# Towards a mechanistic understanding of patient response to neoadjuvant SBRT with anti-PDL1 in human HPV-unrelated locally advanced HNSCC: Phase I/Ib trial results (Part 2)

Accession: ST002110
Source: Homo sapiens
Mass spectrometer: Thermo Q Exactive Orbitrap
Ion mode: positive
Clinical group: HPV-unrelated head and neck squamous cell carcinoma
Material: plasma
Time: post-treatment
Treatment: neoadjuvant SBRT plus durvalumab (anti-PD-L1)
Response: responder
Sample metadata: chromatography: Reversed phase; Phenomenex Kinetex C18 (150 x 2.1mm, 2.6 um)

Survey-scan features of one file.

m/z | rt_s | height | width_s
136.022 | 215 | 1.9e4 | 39
166.097 | 215 | 1.6e4 | 12
84.044 | 215 | 1.6e4 | 4
100.076 | 215 | 1.4e4 | 48
610.184 | 215 | 1.1e4 | 7
213.146 | 215 | 9.2e3 | 31
217.979 | 215 | 9.2e3 | 10
84.057 | 215 | 9.0e3 | 8
163.133 | 215 | 8.9e3 | 15
72.068 | 215 | 8.9e3 | 5
85.084 | 215 | 8.8e3 | 3
149.082 | 215 | 8.1e3 | 5
568.426 | 215 | 7.3e3 | 2
141.102 | 215 | 6.1e3 | 5
109.076 | 215 | 6.0e3 | 3
152.047 | 215 | 5.6e3 | 3
123.055 | 215 | 4.6e3 | 6
213.983 | 215 | 4.5e3 | 11
537.412 | 215 | 4.1e3 | 2
103.050 | 215 | 4.1e3 | 3
159.076 | 215 | 3.9e3 | 4
225.196 | 215 | 3.6e3 | 36
135.084 | 215 | 3.6e3 | 3
222.052 | 215 | 2.8e3 | 6
132.102 | 215 | 2.6e3 | 5
225.138 | 215 | 2.6e3 | 11
173.941 | 215 | 2.3e3 | 30
133.033 | 215 | 2.3e3 | 5
227.015 | 215 | 2.2e3 | 11
123.079 | 215 | 2.2e3 | 8
215.125 | 215 | 2.1e3 | 4
202.159 | 215 | 2.0e3 | 5
73.076 | 215 | 2.0e3 | 7
171.185 | 215 | 1.7e3 | 4
201.073 | 215 | 1.5e3 | 5
81.045 | 215 | 1.8e5 | 2
113.071 | 215 | 1.2e5 | 3
140.082 | 215 | 9.2e4 | 2
99.055 | 215 | 6.8e4 | 2
100.063 | 215 | 4.9e4 | 3
